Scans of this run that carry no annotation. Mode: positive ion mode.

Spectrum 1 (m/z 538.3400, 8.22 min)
538.3389/100 | 200.9518/31 | 472.3038/7 | 216.9216/7 | 472.8041/5 | 536.3182/5 | 256.2619/4 | 309.2744/4 | 536.8234/3 | 535.3583/3

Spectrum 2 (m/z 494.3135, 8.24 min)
494.3126/100 | 309.2773/3 | 158.9632/1

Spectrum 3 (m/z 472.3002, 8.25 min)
472.2996/100 | 309.2794/4 | 200.9524/3 | 310.2811/2 | 140.0686/1 | 227.1195/1

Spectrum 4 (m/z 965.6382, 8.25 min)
965.6381/100 | 226.9495/3 | 833.5558/3 | 963.6242/2 | 962.6058/1 | 310.2751/1 | 200.9533/1 | 309.2797/1 | 556.8748/1 | 624.8618/1 | 964.1008/1 | 878.6022/1 | 420.9031/1 | 352.9063/1 | 961.5934/1 | 488.8837/1 | 302.2173/1

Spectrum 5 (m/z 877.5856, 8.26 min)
877.5855/100

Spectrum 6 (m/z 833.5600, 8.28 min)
833.5595/100

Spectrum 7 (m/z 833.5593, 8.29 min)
833.5596/100

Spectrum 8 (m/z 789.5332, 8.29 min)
789.5334/100

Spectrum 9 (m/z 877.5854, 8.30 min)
877.5844/100 | 745.5052/7 | 875.5579/5 | 876.0436/4 | 746.5107/3 | 226.9485/3 | 857.1890/2 | 857.5357/2 | 420.9125/1 | 789.5403/1 | 810.0167/1 | 809.5047/1 | 747.5191/1 | 828.8589/1

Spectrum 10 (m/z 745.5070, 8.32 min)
745.5071/100

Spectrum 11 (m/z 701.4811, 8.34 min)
701.4813/100

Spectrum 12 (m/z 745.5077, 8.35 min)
745.5074/100 | 743.4620/2 | 743.9656/2 | 200.9509/1

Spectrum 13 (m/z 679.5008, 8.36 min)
309.2784/100 | 310.2814/31 | 200.9504/11 | 677.4343/5 | 336.9252/4 | 133.0862/4 | 311.2867/3 | 226.9527/3 | 89.0606/3 | 642.4037/3 | 177.1100/3 | 216.9256/3 | 677.9280/2 | 642.9143/2

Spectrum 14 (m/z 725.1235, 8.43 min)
725.1223/100 | 681.0986/10 | 680.7560/7 | 309.2772/6 | 681.4329/6 | 307.2609/5 | 226.9481/3 | 158.9642/3 | 310.2890/3 | 200.9521/3 | 657.4459/3 | 216.9217/2 | 721.9451/2 | 682.1006/2 | 723.4268/2 | 721.4799/2

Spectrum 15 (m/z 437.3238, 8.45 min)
437.3231/100 | 435.3072/51 | 435.2547/2

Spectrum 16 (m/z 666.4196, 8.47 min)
666.4211/100 | 663.4307/38 | 200.9518/30 | 664.4312/14 | 258.9076/12 | 307.2661/11 | 336.9226/11 | 226.9527/10 | 158.9640/8 | 216.9211/7

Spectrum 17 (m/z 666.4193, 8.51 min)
666.4189/100 | 200.9525/24 | 663.4265/21 | 664.4323/11 | 226.9514/10 | 216.9202/7 | 307.2579/6 | 311.2989/6

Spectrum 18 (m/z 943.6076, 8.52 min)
943.6074/100 | 226.9501/9 | 307.2635/8 | 158.9620/4 | 200.9551/3 | 308.2723/3 | 942.1021/3 | 941.6227/3 | 404.9101/2 | 940.9249/2 | 940.5782/2 | 201.9577/2 | 216.9218/2 | 877.5657/2 | 263.2354/2 | 878.0568/2 | 410.8521/2 | 241.1842/2

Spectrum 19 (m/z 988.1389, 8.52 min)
988.1331/100 | 922.0936/12 | 921.5917/8 | 922.5981/7 | 226.9518/5 | 307.2620/5 | 158.9642/5 | 378.9182/3 | 965.2590/2 | 362.9260/2 | 650.8676/2

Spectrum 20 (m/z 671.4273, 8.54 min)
671.4269/100 | 200.9543/6 | 651.4037/5 | 311.2926/3 | 651.7436/3 | 669.8990/3 | 669.4150/3 | 515.3288/2 | 652.7441/2 | 90.9795/2 | 216.9353/2 | 226.9475/2

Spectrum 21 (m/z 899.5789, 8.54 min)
899.5784/100 | 226.9512/6 | 307.2629/4 | 158.9652/3 | 133.0841/2 | 488.8902/2 | 200.9502/2 | 352.9110/2 | 556.8719/2 | 308.2651/2 | 420.8748/2 | 897.6141/1 | 896.5500/1 | 216.9212/1 | 420.9026/1 | 504.8636/1 | 362.9213/1 | 243.9391/1

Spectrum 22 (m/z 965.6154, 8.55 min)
965.6208/100 | 226.9519/15 | 899.5794/10 | 307.2621/8 | 200.9512/7 | 900.0839/7 | 488.8821/5 | 420.8849/5 | 216.9220/5 | 158.9638/4 | 900.5756/3 | 940.5858/3 | 430.9148/3 | 624.8657/2

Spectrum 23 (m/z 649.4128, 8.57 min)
649.4122/100 | 226.9491/4 | 311.2932/4 | 646.4604/4 | 200.9504/3 | 616.4272/3 | 615.4238/3 | 158.9639/3 | 647.4606/2 | 310.9344/2 | 174.9568/2

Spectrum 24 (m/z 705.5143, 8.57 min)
705.5125/100 | 226.9517/10 | 158.9627/6 | 702.4838/5 | 703.4412/2 | 681.4300/2 | 671.4235/2 | 200.9495/2 | 688.9183/2 | 362.9248/2

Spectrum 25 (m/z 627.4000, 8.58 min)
627.3996/100 | 624.0314/8 | 226.9485/3 | 625.0322/3 | 158.9635/2 | 216.9235/2 | 311.2982/2 | 623.0250/1 | 624.3900/1 | 485.2649/1 | 625.4370/1

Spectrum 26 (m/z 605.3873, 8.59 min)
605.3873/100 | 200.9516/5 | 311.2952/2 | 216.9239/1 | 158.9640/1 | 336.9262/1 | 312.3020/1 | 463.7462/1

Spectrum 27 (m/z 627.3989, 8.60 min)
627.4000/100 | 624.0308/40 | 158.9643/14 | 226.9526/11 | 625.0294/10 | 216.9252/5 | 218.9207/5 | 560.0197/4 | 479.9934/4

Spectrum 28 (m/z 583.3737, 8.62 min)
583.3738/100 | 311.2950/3 | 184.8880/1 | 200.9505/1 | 515.3193/1

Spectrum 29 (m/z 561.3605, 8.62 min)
561.3608/100 | 311.2925/3 | 559.5143/1 | 312.2931/1 | 559.1300/1 | 158.9646/1

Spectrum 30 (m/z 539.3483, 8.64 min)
539.3469/100 | 200.9521/3 | 311.2962/3 | 312.2968/1 | 90.9774/1

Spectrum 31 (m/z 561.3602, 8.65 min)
561.3599/100 | 559.5223/2 | 559.1298/2 | 311.2935/2 | 158.9607/2 | 218.9209/2 | 559.3701/1 | 226.9540/1

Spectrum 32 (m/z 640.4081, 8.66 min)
640.4089/100 | 311.2899/5 | 283.2567/3 | 310.9312/3 | 539.3459/3 | 637.4178/3 | 200.9517/2 | 158.9619/2 | 638.6019/2 | 638.3967/2

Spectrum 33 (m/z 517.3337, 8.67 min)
517.3337/100 | 311.2944/3 | 90.9777/1 | 312.2972/1

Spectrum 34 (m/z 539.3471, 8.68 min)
539.3456/100 | 200.9511/23 | 128.9537/4 | 282.2803/3 | 311.2919/3 | 283.2659/3 | 216.9197/2 | 226.9459/2

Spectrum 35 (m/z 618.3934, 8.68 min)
618.3942/100 | 540.0056/80 | 477.9875/34 | 558.0160/31 | 475.9914/22 | 393.9700/14 | 455.9862/13 | 541.0089/10 | 415.9736/10 | 331.9542/9 | 413.9753/9 | 351.9602/8 | 353.9542/5 | 269.9328/4 | 289.9413/4 | 329.9581/4 | 354.9410/4 | 333.9442/3

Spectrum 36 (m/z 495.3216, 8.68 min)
495.3208/100 | 311.2953/3 | 158.9638/3 | 312.2974/1 | 184.8890/1 | 90.9762/1 | 226.9474/1 | 200.9514/1 | 242.8488/1

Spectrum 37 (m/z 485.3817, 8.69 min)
485.3795/100 | 311.2947/43 | 228.2356/10 | 312.2941/10 | 283.2636/8 | 256.2642/7 | 216.9213/6

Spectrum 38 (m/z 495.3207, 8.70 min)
495.3206/100 | 158.9635/3 | 90.9775/2 | 184.8880/2 | 226.9502/2 | 493.2985/1 | 311.2935/1 | 244.8422/1

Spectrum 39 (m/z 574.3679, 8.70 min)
574.3674/100 | 337.3113/1 | 200.9526/1

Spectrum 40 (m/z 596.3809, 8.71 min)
596.3806/100 | 200.9511/23 | 158.9665/5 | 283.2606/5 | 326.9033/4 | 190.9248/4 | 216.9247/4 | 226.9504/4 | 336.9245/3

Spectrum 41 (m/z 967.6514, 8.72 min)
967.6542/100 | 226.9485/8 | 158.9648/3 | 216.9218/2 | 200.9502/2 | 368.8813/2 | 420.8849/1 | 925.5585/1 | 964.5922/1 | 312.3029/1 | 488.8930/1 | 965.6232/1 | 307.2617/1 | 624.8565/1

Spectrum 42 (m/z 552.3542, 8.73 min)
552.3547/100 | 550.6242/2 | 337.3079/1 | 158.9639/1

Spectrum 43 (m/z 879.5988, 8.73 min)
879.5998/100 | 877.5829/1

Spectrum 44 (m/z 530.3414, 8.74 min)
530.3408/100 | 200.9520/1 | 337.3080/1

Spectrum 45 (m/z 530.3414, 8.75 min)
530.3397/100 | 337.3072/2 | 200.9503/1 | 226.9493/1 | 90.9762/1 | 95.0902/1

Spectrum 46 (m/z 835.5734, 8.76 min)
835.5728/100 | 833.5563/4 | 226.9505/1

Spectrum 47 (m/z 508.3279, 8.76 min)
508.3270/100 | 337.3064/1 | 256.2646/1 | 184.8875/1 | 287.1449/1 | 390.1891/1

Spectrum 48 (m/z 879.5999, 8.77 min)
879.5981/100 | 226.9514/15 | 200.9487/8 | 158.9627/6 | 877.5870/6 | 336.9234/5 | 540.8801/5 | 404.9078/5 | 837.8389/4 | 472.9065/3 | 853.5207/3 | 216.9207/3 | 838.1904/3 | 877.0504/3 | 221.1395/2 | 307.2576/2

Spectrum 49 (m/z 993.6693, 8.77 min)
993.6661/100 | 226.9500/2 | 378.9142/1 | 791.5494/1 | 133.0825/1 | 338.3148/1 | 158.9636/1

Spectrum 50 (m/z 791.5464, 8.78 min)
791.5464/100 | 789.5311/5

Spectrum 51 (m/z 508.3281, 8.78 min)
508.3280/100 | 184.8863/5 | 158.9626/4 | 237.1122/4

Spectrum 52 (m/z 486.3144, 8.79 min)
486.3138/100 | 226.9511/19 | 158.9650/12 | 484.4813/11 | 283.2623/6

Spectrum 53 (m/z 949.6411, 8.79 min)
949.6404/100 | 226.9505/1 | 200.9532/1 | 158.9629/1

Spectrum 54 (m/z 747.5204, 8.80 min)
747.5204/100 | 200.9511/1

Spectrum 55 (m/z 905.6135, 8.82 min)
905.6125/100 | 226.9506/1 | 430.9065/1 | 882.2067/1 | 362.9249/1

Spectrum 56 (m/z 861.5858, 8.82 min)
861.5865/100

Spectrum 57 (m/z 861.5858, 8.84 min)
861.5878/100 | 158.9618/1 | 838.1832/1 | 200.9506/1 | 837.8499/1 | 797.0276/1 | 796.5164/1 | 837.5126/1 | 226.9469/1 | 838.5167/1

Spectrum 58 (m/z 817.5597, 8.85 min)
817.5604/100 | 817.4078/1

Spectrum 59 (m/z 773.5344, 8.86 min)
773.5344/100 | 226.9503/1

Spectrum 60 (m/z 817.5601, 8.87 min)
817.5597/100 | 793.4894/3 | 813.8334/2 | 226.9516/2 | 793.8194/2 | 216.9206/2 | 798.4868/2 | 794.4916/2 | 815.5529/1 | 798.1560/1 | 794.1554/1 | 200.9543/1 | 694.0831/1 | 420.8814/1 | 752.4894/1 | 798.8353/1

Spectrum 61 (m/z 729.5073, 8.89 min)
729.5073/100

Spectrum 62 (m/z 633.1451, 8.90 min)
633.1447/100 | 226.9489/38 | 294.8629/12 | 158.9622/12 | 631.4005/10 | 362.8463/9 | 226.8717/9 | 294.9391/8 | 631.4602/7 | 90.9767/6

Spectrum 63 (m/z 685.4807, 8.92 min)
685.4803/100 | 216.9206/2 | 683.9338/2 | 620.4065/1 | 683.4238/1 | 200.9492/1 | 226.9480/1 | 158.9620/1 | 666.0734/1 | 666.4093/1 | 620.9060/1 | 521.5192/1 | 681.9168/1 | 353.2803/1

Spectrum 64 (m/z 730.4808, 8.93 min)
730.4824/100 | 226.9499/8 | 728.4920/6 | 307.2595/5 | 710.1061/5 | 252.8741/4 | 158.9630/4 | 710.7683/4 | 200.9531/4 | 320.8579/4 | 710.4379/3 | 388.8447/3 | 664.4368/3 | 95.0861/3 | 705.4212/3 | 698.4438/2 | 727.5037/2

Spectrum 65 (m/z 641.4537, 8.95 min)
641.4540/100 | 311.2959/16 | 283.2586/15 | 639.4141/8 | 200.9501/8 | 320.8633/4 | 576.3856/4 | 638.1616/4 | 232.9102/4

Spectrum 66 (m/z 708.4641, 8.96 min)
708.4649/100 | 200.9482/11 | 226.9503/4 | 307.2575/3 | 158.9654/3 | 174.9509/2 | 706.7673/2 | 705.4506/2 | 676.4351/2 | 666.0883/2 | 227.2018/2 | 705.9444/2 | 368.8806/2 | 706.4389/2

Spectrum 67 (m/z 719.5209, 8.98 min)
719.5245/100 | 686.9540/16 | 695.4288/15 | 686.4504/13 | 310.9237/8 | 695.7593/7 | 696.0924/7 | 200.9483/6 | 174.9513/6 | 158.9617/6 | 307.2620/5 | 687.4550/5 | 226.9463/5 | 716.9515/5 | 717.5137/4 | 216.9200/3 | 320.8597/3 | 242.9413/3

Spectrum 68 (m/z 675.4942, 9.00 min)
675.4965/100 | 200.9496/13 | 336.9210/3 | 651.7354/2 | 158.9619/1 | 673.4421/1 | 673.4042/1 | 216.9218/1 | 404.9146/1 | 672.9048/1 | 184.8909/1 | 226.9483/1 | 672.4124/1

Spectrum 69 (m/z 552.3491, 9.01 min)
552.3514/100 | 550.6229/56 | 226.9457/13 | 80.9460/4 | 184.8853/4 | 216.9170/4

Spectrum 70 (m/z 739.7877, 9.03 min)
739.7873/100 | 200.9480/13 | 640.0366/7 | 640.3756/7 | 336.9215/7 | 695.4213/7 | 695.7560/6 | 708.9608/5 | 696.0928/5 | 640.7010/4 | 226.9486/4 | 708.4638/4 | 307.2607/4 | 737.4775/4 | 736.7800/3 | 709.4694/2 | 541.3682/2 | 585.4022/2

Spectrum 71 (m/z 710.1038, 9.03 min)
710.1031/100 | 708.4590/59 | 200.9484/27 | 707.4510/21 | 610.6878/18 | 611.0200/9 | 707.9486/7 | 676.4354/7 | 307.2551/7 | 706.9417/7 | 226.9482/6 | 666.0710/6 | 611.3680/5 | 174.9484/4 | 666.4353/4 | 321.2309/4 | 497.3364/4 | 676.9331/3

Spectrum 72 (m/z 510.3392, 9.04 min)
256.2603/100 | 283.2600/95 | 510.3394/30 | 257.2632/20 | 284.2664/13 | 102.0881/7 | 184.8885/6 | 274.2719/5 | 88.0747/4 | 228.2287/4 | 255.2349/3 | 311.2928/3

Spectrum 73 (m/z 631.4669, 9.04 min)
631.4681/100 | 226.9489/5 | 362.8498/2 | 294.8589/2 | 200.9522/2 | 158.9621/1 | 184.8844/1 | 629.4714/1 | 90.9751/1 | 232.9140/1

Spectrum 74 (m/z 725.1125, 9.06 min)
725.1122/100 | 226.9482/7 | 681.0851/6 | 200.9475/6 | 680.7457/6 | 625.3612/5 | 625.6991/5 | 541.3585/4 | 681.4226/4 | 497.3386/4 | 685.4254/3 | 158.9590/3 | 216.9165/3 | 252.8712/3 | 320.8599/2 | 585.3881/2 | 413.2627/2 | 710.0977/2

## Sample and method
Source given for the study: Marine Sediment
Acquired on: impact
Study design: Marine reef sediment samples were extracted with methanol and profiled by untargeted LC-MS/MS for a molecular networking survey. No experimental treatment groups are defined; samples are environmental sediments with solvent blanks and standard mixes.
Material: marine reef sediment
Method: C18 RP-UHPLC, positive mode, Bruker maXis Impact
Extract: 50% methanol
Project: SEED Sediment Samples Dec 2018
